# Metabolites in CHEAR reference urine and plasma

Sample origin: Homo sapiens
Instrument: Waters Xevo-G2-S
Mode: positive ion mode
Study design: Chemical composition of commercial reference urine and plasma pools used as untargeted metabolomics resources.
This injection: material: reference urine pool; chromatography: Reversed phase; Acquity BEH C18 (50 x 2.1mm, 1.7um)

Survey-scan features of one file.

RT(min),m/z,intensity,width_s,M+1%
1.56,118.090,2.1e2,8,-
1.56,275.048,1.7e2,7,-
1.56,96.963,1.7e2,10,-
1.58,184.987,5.0e2,11,-
1.58,556.247,3.3e2,8,-
1.58,130.960,2.7e2,9,-
1.58,81.518,1.0e2,16,-
1.60,286.884,3.3e2,10,-
1.60,104.109,1.3e2,8,-
1.60,322.866,1.1e2,9,-
1.62,139.037,4.3e2,10,-
1.62,172.957,2.5e2,23,-
1.62,114.070,1.6e2,5,-
1.64,219.999,3.3e2,6,-
1.64,281.113,2.4e2,10,-
1.64,306.888,2.2e2,8,-
1.65,121.030,3.2e2,6,-
1.65,286.874,1.9e2,11,-
1.65,286.889,1.8e2,20,-
1.65,312.015,1.6e2,10,-
1.67,135.990,2.9e2,5,-
1.67,130.970,2.6e2,4,-
1.67,196.060,2.0e2,10,-
1.67,172.982,1.6e2,6,-
1.67,255.948,1.4e2,17,-
1.69,238.922,2.5e2,8,-
1.69,258.894,2.1e2,15,-
1.69,186.024,1.1e2,8,-
1.70,184.979,3.9e2,10,-
1.70,303.891,2.4e2,6,-
1.70,182.081,1.6e2,6,-
1.72,130.964,4.1e2,8,-
1.72,111.023,3.6e2,5,-
1.72,156.962,2.9e2,12,-
1.72,179.013,2.2e2,19,-
1.72,209.962,1.9e2,13,-
1.74,148.114,2.7e2,5,-
1.74,159.963,2.5e2,12,-
1.74,275.050,2.1e2,12,-
1.74,239.933,1.4e2,11,-
1.75,184.985,4.6e2,7,-
1.75,171.154,1.2e2,9,-
1.75,303.903,8.0e1,7,-
1.77,218.976,2.3e2,6,-
1.77,130.974,1.3e2,14,-
1.79,194.115,3.3e2,13,-
1.79,186.979,2.9e2,26,-
1.79,171.990,2.6e2,24,-
1.79,158.009,2.2e2,10,-
1.80,139.039,3.1e2,6,-
1.80,104.106,3.0e2,48,-
1.80,172.955,2.5e2,7,-
1.80,171.994,2.0e2,8,-
1.80,188.072,1.5e2,10,-
1.82,237.045,4.7e2,4,-
1.82,125.990,4.3e2,9,-
1.82,141.964,3.2e2,8,-
1.84,182.993,4.8e2,6,-
1.84,219.990,4.4e2,28,-
1.84,158.001,2.5e2,13,-
1.86,195.117,3.0e2,8,-
1.86,292.016,2.9e2,13,-
1.86,286.878,2.3e2,7,-
1.87,114.064,3.1e2,14,-
1.89,126.092,4.9e2,6,-
1.89,177.962,3.1e2,4,-
1.89,300.204,2.5e2,10,-
1.89,1112.554,1.7e2,26,-
1.91,268.154,3.4e2,13,-
1.91,237.051,2.8e2,12,-
1.91,159.957,2.6e2,35,-
1.91,112.016,2.4e2,32,-
1.91,292.033,1.6e2,8,-
1.91,184.111,1.5e2,7,-
1.93,303.902,1.6e2,8,-
1.94,578.259,2.8e2,6,-
1.94,288.894,2.0e2,8,-
1.94,140.990,1.9e2,16,-
1.94,195.130,1.3e2,5,-
1.94,186.015,1.2e2,8,-
1.96,111.024,4.6e2,15,-
1.96,296.031,3.8e2,26,-
1.96,229.147,3.8e2,7,-
1.96,146.058,1.7e2,5,-
1.96,186.021,1.7e2,16,-
1.96,135.994,1.6e2,9,-
1.96,307.903,1.6e2,4,-
1.98,172.132,4.2e2,13,-
1.98,254.065,2.2e2,8,-
1.98,171.154,2.0e2,12,-
1.98,284.188,1.8e2,10,-
1.98,286.905,1.4e2,8,-
2.00,218.972,3.7e2,10,-
2.00,184.992,3.3e2,13,-
2.00,305.164,3.2e2,11,-
2.00,1111.546,2.8e2,6,-
2.00,159.970,2.0e2,23,-
2.00,288.913,1.7e2,10,-
2.01,312.005,4.1e2,11,-
2.01,305.156,3.8e2,22,-
